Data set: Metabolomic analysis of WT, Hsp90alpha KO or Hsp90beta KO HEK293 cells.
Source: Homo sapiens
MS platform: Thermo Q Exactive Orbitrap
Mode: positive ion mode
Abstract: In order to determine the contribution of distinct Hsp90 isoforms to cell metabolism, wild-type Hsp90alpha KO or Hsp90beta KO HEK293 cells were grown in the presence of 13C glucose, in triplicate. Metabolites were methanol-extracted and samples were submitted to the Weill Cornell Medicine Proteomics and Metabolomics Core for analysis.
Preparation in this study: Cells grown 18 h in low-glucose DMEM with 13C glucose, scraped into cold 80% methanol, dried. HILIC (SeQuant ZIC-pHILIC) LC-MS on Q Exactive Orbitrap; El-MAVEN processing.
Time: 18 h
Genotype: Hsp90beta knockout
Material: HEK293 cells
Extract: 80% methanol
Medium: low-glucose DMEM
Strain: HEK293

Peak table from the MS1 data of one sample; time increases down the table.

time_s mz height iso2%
1120 102.066 8.2e4 -
1120 73.076 7.0e4 -
1120 172.072 6.0e4 -
1120 141.077 4.9e4 -
1120 160.072 4.0e4 -
1120 171.088 4.0e4 -
1120 91.050 3.3e4 -
1120 161.056 2.9e4 -
1121 123.079 2.0e5 6
1121 178.109 1.1e5 -
1121 82.053 4.5e4 -
1121 186.087 3.6e4 -
1123 161.082 1.0e5 -
1123 149.082 9.9e4 -
1123 135.079 5.9e4 -
1123 139.050 4.2e4 -
1128 98.047 2.8e4 -
1142 176.106 3.1e4 -
1143 81.045 2.1e5 -
1145 85.076 2.8e5 -
1146 73.076 1.0e5 -
1146 185.103 3.0e4 -
1146 118.061 2.9e4 -
1150 126.103 6.9e4 -
1150 139.098 2.7e4 -
1154 87.092 9.3e4 -
1154 128.118 7.1e4 -
1154 100.063 6.6e4 -
1163 246.055 3.6e4 -
1165 234.956 3.4e4 -
1168 462.146 2.8e4 -
1171 210.061 5.3e4 -
1171 144.982 3.6e4 -
1171 154.072 2.8e4 -
1171 186.185 2.7e4 -
1172 227.060 1.1e5 -
1172 203.060 7.0e4 -
1172 438.854 2.8e4 -
1172 416.872 2.8e4 -
1175 149.064 6.2e4 -
1177 170.096 2.7e5 -
1177 403.232 2.5e5 -
1177 164.118 1.8e5 -
1177 154.061 1.3e5 -
1177 508.003 1.2e5 -
1177 214.089 9.2e4 -
1177 259.190 9.1e4 -
1177 107.070 8.9e4 -
1177 177.087 8.2e4 -
1177 131.162 6.6e4 -
1177 198.001 5.9e4 -
1177 203.006 5.7e4 -
1178 180.159 3.9e5 -
1178 152.118 3.9e5 -
1178 202.108 3.8e5 -
1178 99.075 3.7e5 -
1178 129.121 3.7e5 -
1178 154.134 2.9e5 -
1178 157.061 2.8e5 -
1178 84.081 2.6e5 -
1178 199.169 2.5e5 -
1178 97.040 2.3e5 -
1178 183.124 2.2e5 -
1178 171.160 2.0e5 -
1178 157.108 1.9e5 -
1178 142.134 1.8e5 -
1178 141.113 1.7e5 -
1178 125.107 1.5e5 -
1178 127.112 1.5e5 -
1178 205.029 1.5e5 -
1178 344.058 1.1e5 -
1178 222.001 1.0e5 -
1178 113.060 9.7e4 -
1178 329.004 9.7e4 -
1178 169.097 9.3e4 -
1178 141.102 9.0e4 -
1178 90.091 8.5e4 -
1178 170.129 8.4e4 -
1178 174.076 8.3e4 -
1178 189.113 7.7e4 -
1178 129.054 7.7e4 -
1178 139.112 7.6e4 -
1178 162.076 7.5e4 -
1178 235.166 7.4e4 -
1178 142.035 7.3e4 -
1178 182.140 7.2e4 -
1178 158.996 7.1e4 -
1178 143.045 6.8e4 -
1178 239.114 6.7e4 -
1178 192.088 6.4e4 -
1178 154.086 6.3e4 -
1178 187.071 6.3e4 -
1178 143.093 6.2e4 -
1178 232.118 5.6e4 -
1178 193.128 5.5e4 -
1178 183.160 5.5e4 -
1178 200.996 5.0e4 -
1178 234.134 4.3e4 -
1180 75.055 4.0e5 -
1180 109.076 3.4e5 -
1180 391.284 3.4e5 -
1180 102.091 3.3e5 -
1180 195.088 3.3e5 -
1180 165.077 3.3e5 -
1180 114.055 3.2e5 -
1180 149.095 3.1e5 -
1180 170.092 2.9e5 -
1180 128.045 2.9e5 -
1180 158.092 2.7e5 -
1180 196.155 2.5e5 -
1180 173.140 2.4e5 -
1180 131.081 2.4e5 -
1180 130.061 2.3e5 -
1180 176.093 2.3e5 -
1180 223.074 2.3e5 -
1180 100.050 2.2e5 -
1180 171.149 2.1e5 -
1180 159.076 2.0e5 -
1180 135.066 2.0e5 -
1180 100.087 2.0e5 -
1180 98.060 1.9e5 -
1180 137.094 1.9e5 -
1180 181.145 1.8e5 -
1180 107.060 1.8e5 -
1180 171.076 1.8e5 -
1180 193.108 1.7e5 -
1180 183.088 1.7e5 -
1180 168.113 1.5e5 -
1180 197.103 1.5e5 -
1180 153.066 1.5e5 -
1180 146.081 1.4e5 -
1180 177.077 1.4e5 -
1180 88.039 1.4e5 -
1180 214.987 1.4e5 -
1180 182.103 1.2e5 -
1180 200.023 1.2e5 -
1180 172.072 1.2e5 -
1180 198.135 1.1e5 -
1180 185.103 1.1e5 -
1180 142.050 1.1e5 -
1180 125.096 1.1e5 -
1180 327.008 1.1e5 -
1180 173.092 1.0e5 -
1180 158.129 1.0e5 -
1180 172.108 9.8e4 -
1180 218.984 9.6e4 -
1180 206.103 9.6e4 -
1180 125.035 9.3e4 -
1180 145.007 9.1e4 -
1180 131.045 8.8e4 -
1180 169.061 8.7e4 -
1180 160.108 8.4e4 -
1180 197.154 8.2e4 -
1180 113.034 8.1e4 -
1180 162.090 8.0e4 -
1180 110.060 8.0e4 -
1180 170.081 7.9e4 -
1180 210.171 7.5e4 -
1180 172.060 7.3e4 -
1180 125.060 7.3e4 -
1180 184.045 7.3e4 -
1180 221.103 7.2e4 -
1180 238.129 7.2e4 -
1180 161.092 6.7e4 -
1180 162.102 6.4e4 -
1180 212.150 6.3e4 -
1180 135.055 6.3e4 -
1180 86.071 6.2e4 -
1180 215.103 6.1e4 -
1180 216.124 5.8e4 -
1180 187.108 5.8e4 -
1180 205.108 5.7e4 -
1180 150.090 5.5e4 -
1180 159.065 5.5e4 -
1180 224.150 5.4e4 -
1180 247.166 5.2e4 -
1180 200.092 5.2e4 -
1180 164.056 4.9e4 -
1180 340.080 4.7e4 -
1180 188.128 4.6e4 -
1181 150.102 4.0e5 -
1181 144.113 3.7e5 -
1181 124.051 3.5e5 -
1181 119.081 3.3e5 -
1181 74.096 3.2e5 -
1181 196.119 3.1e5 -
1181 127.050 2.9e5 -
1181 103.050 2.6e5 -
1181 179.129 2.4e5 -
1181 181.108 2.4e5 -
1181 148.087 2.4e5 -
1181 141.077 2.3e5 -
1181 132.077 2.2e5 -
1181 72.081 2.1e5 -
1181 118.050 2.0e5 -
1181 144.065 2.0e5 -
1181 141.091 1.9e5 -
1181 139.050 1.9e5 -
1181 129.091 1.7e5 -
1181 157.097 1.5e5 -
1181 84.064 1.5e5 -
1181 171.113 1.4e5 -
1181 146.092 1.3e5 -
1181 185.140 1.3e5 -
1181 184.108 1.3e5 -
1181 210.135 1.3e5 -
1181 138.055 1.2e5 -
1181 188.093 1.2e5 -
1181 191.129 1.1e5 -
1181 139.061 1.1e5 -
1181 183.076 1.0e5 -
1181 217.119 1.0e5 -
1181 171.087 1.0e5 -
1181 104.034 1.0e5 -
1181 234.956 8.8e4 -
1181 139.123 8.6e4 -
1181 144.024 8.5e4 -
1181 198.087 8.4e4 -
1181 157.086 8.3e4 -
1181 174.087 8.2e4 -
1181 185.153 7.6e4 -
1181 147.066 7.4e4 -
1181 218.103 7.3e4 -
1181 222.135 7.0e4 -
1181 212.103 6.9e4 -
1181 168.124 6.2e4 -
1181 195.160 6.0e4 -
1181 118.061 5.4e4 -
1181 144.138 5.4e4 -
1181 170.056 5.4e4 -
1181 201.087 5.3e4 -
1181 205.119 5.2e4 -
1181 86.024 4.2e4 -
1182 180.124 3.4e5 -
1182 190.108 3.1e5 -
1182 171.124 2.9e5 -
1182 76.039 2.6e5 -
1182 177.113 2.6e5 -
1182 126.055 2.2e5 -
1182 127.098 2.0e5 -
1182 204.124 1.9e5 -
1182 206.140 1.8e5 -
1182 156.149 1.8e5 -
1182 208.156 1.7e5 -
1182 164.093 1.5e5 -
1182 145.061 1.4e5 -
1182 194.103 1.3e5 -
1182 99.068 1.1e5 -
1182 120.056 1.1e5 -
1182 195.124 1.1e5 -
1182 233.151 1.0e5 -
1182 193.145 1.0e5 -
1182 220.119 9.3e4 -
1182 166.061 9.0e4 -
1182 117.102 7.9e4 -
1182 218.139 7.8e4 -
1182 204.087 7.7e4 -
1182 231.135 7.6e4 -
1182 123.091 7.5e4 -
1182 156.065 7.4e4 -
1182 172.097 7.4e4 -
1182 155.070 7.2e4 -
1182 263.146 7.0e4 -
1182 99.044 6.8e4 -
1182 220.155 6.8e4 -
1182 216.196 6.7e4 -
1182 236.113 6.7e4 -
1182 221.151 6.7e4 -
1182 155.045 6.6e4 -
1182 171.102 6.2e4 -
1182 245.056 6.1e4 -
1182 121.063 6.0e4 -
1182 73.040 6.0e4 -
1182 223.990 5.9e4 -
1182 242.984 5.8e4 -
1182 404.235 5.3e4 -
1182 213.148 4.8e4 -
1183 153.077 3.8e5 -
1183 130.086 3.7e5 -
1183 113.107 3.5e5 -
1183 134.071 2.9e5 -
1183 144.077 2.9e5 -
1183 132.065 2.8e5 -
1183 166.097 2.8e5 -
1183 100.076 2.8e5 -
1183 116.082 2.7e5 -
1183 96.056 2.6e5 -
1183 86.084 2.4e5 -
1183 182.092 2.3e5 -
1183 143.107 2.2e5 -
1183 101.107 2.1e5 -
1183 73.076 2.1e5 -
1183 80.049 2.0e5 -
1183 131.118 1.8e5 -
1183 220.083 1.7e5 -
1183 102.066 1.7e5 -
1183 72.044 1.7e5 -
1183 116.107 1.7e5 -
1183 158.117 1.7e5 -
1183 185.092 1.7e5 -
1183 133.061 1.5e5 -
1183 108.056 1.5e5 -
1183 123.067 1.5e5 -
1183 70.065 1.4e5 -
1183 180.077 1.4e5 -
1183 169.072 1.4e5 -
1183 191.093 1.4e5 -
1183 208.119 1.3e5 -
1183 219.135 1.2e5 -
1183 151.061 1.1e5 -
1183 161.117 1.1e5 -
1183 157.122 1.0e5 -
1183 71.060 1.0e5 -
1183 156.124 9.6e4 -
1183 159.113 9.5e4 -
1183 234.098 8.3e4 -
1183 160.060 8.0e4 -
1183 199.071 7.5e4 -
1183 82.065 7.1e4 -
1183 108.044 6.7e4 -
1183 105.066 6.7e4 -
1183 162.066 6.6e4 -
1183 158.056 6.5e4 -
1183 143.070 6.3e4 -
1183 121.076 5.9e4 -
1183 93.021 5.9e4 -
1183 154.050 5.8e4 -
1183 175.071 5.3e4 -
1184 128.070 3.9e5 -
1184 168.077 3.1e5 -
1184 155.081 2.9e5 -
1184 104.070 2.6e5 -
1184 101.034 2.3e5 -
1184 86.096 2.2e5 -
1184 164.082 2.0e5 -
1184 139.086 1.9e5 -
1184 137.071 1.9e5 -
1184 175.098 1.8e5 -
1184 154.061 1.8e5 -
1184 160.097 1.1e5 -
1184 304.248 1.0e5 -
1184 181.072 9.7e4 -
1184 169.085 9.2e4 -
1184 96.044 9.0e4 -
1184 160.071 8.8e4 -
1184 174.112 8.2e4 -
1184 209.103 8.1e4 -
1184 194.092 7.6e4 -
1184 171.138 7.5e4 -
1184 196.108 7.1e4 -
1184 207.087 7.1e4 -
1184 140.045 6.8e4 -
1184 128.034 6.7e4 -
1184 108.081 6.5e4 -
1184 201.066 6.4e4 -
1184 180.088 6.3e4 -
1184 128.143 5.9e4 -
1184 115.095 5.8e4 -
1184 167.048 5.5e4 -
1184 156.102 5.4e4 -
1184 132.056 5.3e4 -
1186 150.066 3.5e5 -
1186 118.086 3.1e5 -
1186 322.077 2.4e5 -
1186 152.057 2.1e5 -
1186 164.136 1.9e5 -
1186 262.906 1.4e5 -
1186 330.072 1.0e5 -
1186 106.050 9.6e4 -
1186 165.066 8.9e4 -
1186 88.112 8.7e4 -
1186 155.106 7.8e4 -
1186 202.180 6.6e4 -
1186 133.097 6.2e4 -
1186 234.077 5.9e4 -
1186 166.086 5.0e4 -
1187 206.055 2.5e5 -
1187 613.158 1.1e5 -
1187 239.139 8.1e4 -
